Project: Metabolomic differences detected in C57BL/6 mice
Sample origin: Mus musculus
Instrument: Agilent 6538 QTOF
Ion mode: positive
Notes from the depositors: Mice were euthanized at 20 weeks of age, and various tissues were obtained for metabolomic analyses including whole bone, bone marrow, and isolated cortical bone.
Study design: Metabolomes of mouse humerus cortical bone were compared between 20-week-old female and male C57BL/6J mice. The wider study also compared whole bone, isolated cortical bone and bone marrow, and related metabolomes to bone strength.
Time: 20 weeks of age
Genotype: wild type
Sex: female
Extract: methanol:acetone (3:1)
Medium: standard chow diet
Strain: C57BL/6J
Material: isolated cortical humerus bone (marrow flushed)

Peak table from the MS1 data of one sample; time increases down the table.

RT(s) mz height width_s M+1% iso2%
405 389.243 2.1e3 11 - -
405 129.929 1.5e3 16 - -
405 909.537 1.3e3 38 - -
406 378.241 4.4e3 5 - -
408 137.962 6.8e3 226 - -
408 786.592 1.8e3 12 - -
408 169.168 1.4e3 18 - -
409 177.918 1.6e3 20 - -
409 757.545 1.6e3 14 - -
409 259.108 1.2e3 5 - -
411 143.958 1.6e3 12 - -
411 216.918 1.6e3 18 - -
412 167.152 2.5e3 40 - -
412 305.154 2.3e3 29 - -
412 193.928 2.3e3 7 - -
412 116.970 1.9e3 45 - -
412 215.119 1.8e3 12 - -
412 443.181 1.5e3 12 - -
412 340.137 1.5e3 38 - -
412 589.305 1.2e3 14 - -
413 480.338 6.7e3 7 - -
413 195.929 2.2e3 11 - -
413 106.062 2.0e3 34 - -
413 254.866 1.3e3 22 - -
415 572.358 2.9e3 8 - -
415 154.903 1.2e3 18 - -
416 570.346 7.3e3 8 27 -
416 601.850 6.5e3 8 58 -
416 612.312 4.7e3 10 31 -
416 410.551 4.1e3 8 62 -
416 289.646 3.3e3 7 - -
416 606.294 2.6e3 8 - -
416 311.628 2.0e3 7 - -
416 615.863 1.7e3 5 - -
416 295.147 1.6e3 19 - -
416 161.101 1.5e3 10 - -
416 648.273 1.4e3 8 - -
417 562.318 7.5e3 5 28 -
417 566.317 7.2e3 7 - -
417 240.095 5.2e3 11 - -
417 614.336 3.1e3 11 - -
417 592.332 3.1e3 8 - -
417 624.289 3.1e3 7 - -
417 267.266 2.8e3 11 - -
417 631.321 2.5e3 5 - -
417 626.289 2.3e3 5 - -
417 616.260 2.2e3 8 - -
417 290.143 1.9e3 8 - -
419 281.658 6.7e3 8 34 -
419 280.073 2.6e3 10 - -
419 280.649 2.4e3 7 - -
419 245.095 1.5e3 10 - -
419 129.933 1.4e3 14 - -
419 273.160 1.4e3 10 - -
420 147.087 6.2e3 253 - -
420 510.352 5.0e3 5 - -
420 217.097 4.3e3 8 - -
420 109.099 1.8e3 8 - -
420 315.026 1.8e3 10 - -
420 310.028 1.6e3 8 - -
420 172.952 1.5e3 23 - -
420 156.517 1.4e3 10 - -
420 1041.670 1.2e3 5 - -
420 133.072 1.2e3 11 - -
421 586.304 5.3e3 10 - -
421 239.234 4.7e3 8 - -
421 596.257 4.6e3 5 - -
421 140.540 4.0e3 10 - -
421 148.529 4.0e3 10 - -
421 580.281 3.9e3 8 39 -
421 576.267 3.7e3 7 - -
421 603.292 3.5e3 8 - -
421 316.021 3.2e3 11 - -
421 138.965 2.4e3 16 - -
421 279.642 2.2e3 7 - -
421 611.314 2.2e3 12 - -
421 810.650 1.8e3 14 - -
421 838.683 1.7e3 12 - -
421 276.632 1.7e3 7 - -
421 578.273 1.6e3 10 - -
421 654.290 1.5e3 8 - -
421 240.235 1.4e3 29 - -
421 213.861 1.4e3 42 - -
423 494.319 6.3e3 7 30 -
423 459.241 3.7e3 10 - -
423 111.513 3.0e3 11 - -
423 259.652 2.8e3 7 - -
423 516.301 2.8e3 8 - -
423 598.255 2.7e3 10 - -
423 237.987 2.2e3 15 - -
423 588.225 2.2e3 10 - -
423 256.016 1.8e3 7 - -
423 113.105 1.7e3 16 - -
423 833.645 1.2e3 8 - -
424 164.139 1.2e3 16 - -
425 128.960 4.7e3 150 - -
425 371.259 3.7e3 35 65 -
425 182.958 2.5e3 15 - -
425 273.661 2.2e3 7 - -
425 139.984 2.1e3 84 - -
